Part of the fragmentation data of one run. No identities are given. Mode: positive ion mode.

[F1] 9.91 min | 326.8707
**4-15%** 292.1098, 292.0618, 293.1079, 120.0758, 156.0738, 245.8653, 186.2186, 261.8987, 107.9941, 263.8893, 269.1404, 277.9034, 267.0692
**15-50%** 158.9561, 116.0576, 310.1231, 279.8972, 127.0316, 325.2384, 161.0139, 190.9585
**above 50% of base peak** 90.9676

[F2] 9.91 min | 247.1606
**4-15%** 221.1426, 125.0781, 165.1066, 179.0054, 148.0768, 155.0448, 80.9368, 125.0587, 104.0431, 230.1128, 231.0493, 124.1385
**above 50% of base peak** 124.0786

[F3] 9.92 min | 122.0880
**below 4%** 79.0438, 106.0667
**15-50%** 122.0881
**above 50% of base peak** 105.0613

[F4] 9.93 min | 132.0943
**4-15%** 97.0037, 121.9575, 90.9636, 123.9542
**15-50%** 87.0891, 132.0949
**above 50% of base peak** 86.0877

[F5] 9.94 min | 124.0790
**below 4%** 82.0546, 84.0358
**4-15%** 106.0637
**above 50% of base peak** 124.0794

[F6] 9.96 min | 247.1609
**4-15%** 148.0827, 125.0820, 137.0792, 155.0613, 189.1024, 104.0443, 177.0466
**15-50%** 165.1048
**above 50% of base peak** 124.0795

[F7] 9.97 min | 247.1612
**4-15%** 148.0789, 125.0833, 88.0672, 205.0383, 125.9485, 165.1075, 125.0602, 163.1379, 177.9981, 178.1308, 206.1326, 247.1611, 90.9677, 186.8965, 162.9825
**15-50%** 83.0524
**above 50% of base peak** 124.0791

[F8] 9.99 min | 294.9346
**4-15%** 226.9458, 166.0423, 84.0802, 158.1879, 152.1424, 139.1446, 91.9715, 293.1340, 160.0718, 276.1588, 226.0497, 254.1363, 136.0699, 123.1006, 228.0033
**15-50%** 158.9553, 254.2813
**above 50% of base peak** 90.9681

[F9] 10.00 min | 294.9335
**4-15%** 117.0623, 111.1089, 91.9814, 160.9674, 185.0571, 83.0801, 158.1770, 150.0593, 158.9350, 205.0869, 146.0932, 174.0802, 212.1454, 233.1195, 255.1234, 222.1386, 231.1024, 226.0365
**15-50%** 226.9518, 172.0704
**above 50% of base peak** 90.9676, 158.9576

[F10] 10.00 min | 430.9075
**below 4%** 162.9886, 252.8783, 108.9644, 428.2959, 184.8826, 319.1685, 176.9690, 286.1142
**4-15%** 227.9439
**15-50%** 158.9583, 90.9675
**above 50% of base peak** 226.9461

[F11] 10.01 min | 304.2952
**below 4%** 302.3013, 92.0485, 219.1839, 138.1061, 174.0121, 233.1193, 206.1947, 263.1965, 285.0312
**4-15%** 212.2324, 213.2443
**15-50%** 91.0458
**above 50% of base peak** 304.2967

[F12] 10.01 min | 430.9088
**below 4%** 252.8721, 227.9498, 108.9824, 162.9953, 301.0605, 297.1886, 320.8534, 429.2614
**4-15%** 184.8819, 176.9719, 145.0836, 142.9319, 86.0856
**15-50%** 158.9558
**above 50% of base peak** 226.9442, 90.9670

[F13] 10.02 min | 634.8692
**4-15%** 200.0494, 223.1380, 280.8893, 514.7998, 556.8598, 292.9292, 632.5637, 230.9807, 259.9532, 338.9356, 91.9771, 349.1144, 430.2392, 101.0634, 123.1103, 227.9629
**15-50%** 362.9195, 90.9673, 158.9541, 274.9989, 495.4410
**above 50% of base peak** 226.9459

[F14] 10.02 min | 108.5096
**4-15%** 78.9911, 83.9876, 94.9991, 98.9405
**15-50%** 96.0014, 87.9933, 106.0069, 105.0113, 100.0054
**above 50% of base peak** 86.9958, 97.0005

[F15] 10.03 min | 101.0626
**below 4%** 90.9406
**4-15%** 98.9954, 97.0015, 79.9850, 78.9899, 101.0591
**15-50%** 88.9932
**above 50% of base peak** 97.9988

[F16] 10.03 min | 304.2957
**4-15%** 192.8648, 236.8670, 257.8912, 258.8976, 120.0737, 142.0823, 237.0114, 147.1238, 90.9685, 201.0493, 210.9205, 211.1406, 278.8924, 181.8563, 212.8649, 260.8613, 299.8863, 139.0845, 200.9432
**15-50%** 91.0472, 202.8704
**above 50% of base peak** 304.2968

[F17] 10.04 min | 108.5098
**below 4%** 76.9906, 106.0053, 95.0020, 99.9385, 99.0031
**4-15%** 105.0065, 85.9972, 77.9909, 87.9950
**15-50%** 97.0006
**above 50% of base peak** 96.0011, 86.9960

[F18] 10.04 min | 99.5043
**below 4%** 77.9886, 78.9909, 74.9237, 89.9967, 91.0001
**4-15%** 88.9913, 90.9392
**15-50%** 87.9963, 96.0018, 86.9954, 97.9989
**above 50% of base peak** 97.0017

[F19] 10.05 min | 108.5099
**4-15%** 105.0075, 85.9983, 95.0040, 77.9897, 106.0070, 87.9952, 97.0017
**above 50% of base peak** 86.9955, 96.0010

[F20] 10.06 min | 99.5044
**below 4%** 87.1100, 85.9968
**4-15%** 77.9944, 90.9385, 78.9895
**15-50%** 86.9957, 96.0000, 97.9995, 88.9929
**above 50% of base peak** 97.0017, 87.9956

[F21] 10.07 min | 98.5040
**below 4%** 82.9879
**4-15%** 77.9894, 90.9388, 95.0030
**15-50%** 97.0012, 87.9955
**above 50% of base peak** 86.9957, 96.0011

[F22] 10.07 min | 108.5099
**below 4%** 87.9969, 97.0015, 99.9401, 106.0060, 98.0062
**4-15%** 85.9980, 105.0064, 95.0029, 77.9898
**above 50% of base peak** 86.9954, 96.0009

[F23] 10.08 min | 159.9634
**4-15%** 114.9490, 117.9482, 101.9373, 115.9716, 98.9479, 120.9373, 96.9650, 102.9627, 129.9578, 132.9698, 129.9435, 132.9442, 150.9737, 139.0454
**15-50%** 131.9663, 148.9563, 113.9538, 90.9407, 116.9611, 150.9524
**above 50% of base peak** 159.9618, 141.9510

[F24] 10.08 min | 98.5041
**below 4%** 85.9971, 78.9905, 82.9879, 90.9408
**4-15%** 87.9967, 77.9906
**15-50%** 97.0013
**above 50% of base peak** 96.0011, 86.9954

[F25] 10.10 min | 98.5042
**below 4%** 87.9957, 85.9993
**4-15%** 97.0025, 77.9901, 90.9385, 95.0054
**above 50% of base peak** 86.9956, 96.0013

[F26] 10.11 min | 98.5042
**4-15%** 77.9911, 97.0009, 90.9399, 85.9968
**above 50% of base peak** 86.9957, 96.0013

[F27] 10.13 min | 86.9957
**15-50%** 84.9987
**above 50% of base peak** 86.9957

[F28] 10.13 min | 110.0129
**below 4%** 85.9975, 87.9959, 99.9396, 106.0084, 90.9386
**4-15%** 77.9902, 105.0071, 99.0049, 97.0030, 95.0043
**above 50% of base peak** 86.9958, 96.0016

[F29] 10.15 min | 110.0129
**below 4%** 85.9979, 99.9396, 106.0076, 87.9968
**4-15%** 105.0070, 77.9899, 99.0053, 95.0035, 97.0012
**above 50% of base peak** 86.9957, 96.0015

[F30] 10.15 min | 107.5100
**4-15%** 76.9903, 88.9398, 93.0130, 104.0085, 88.9235, 99.9435
**15-50%** 96.0014, 98.0066, 105.9239
**above 50% of base peak** 95.0043, 85.9984, 86.9953

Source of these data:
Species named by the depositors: Homo sapiens
Mass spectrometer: maXis
Medium: tryptic soy broth
Setting: aerobic
Strain: Bacteroides sp. 3 1 19
Method: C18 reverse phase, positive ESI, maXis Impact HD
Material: culture supernatant
Extract: SPE, 100% methanol elution
Data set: HMP cultures full set
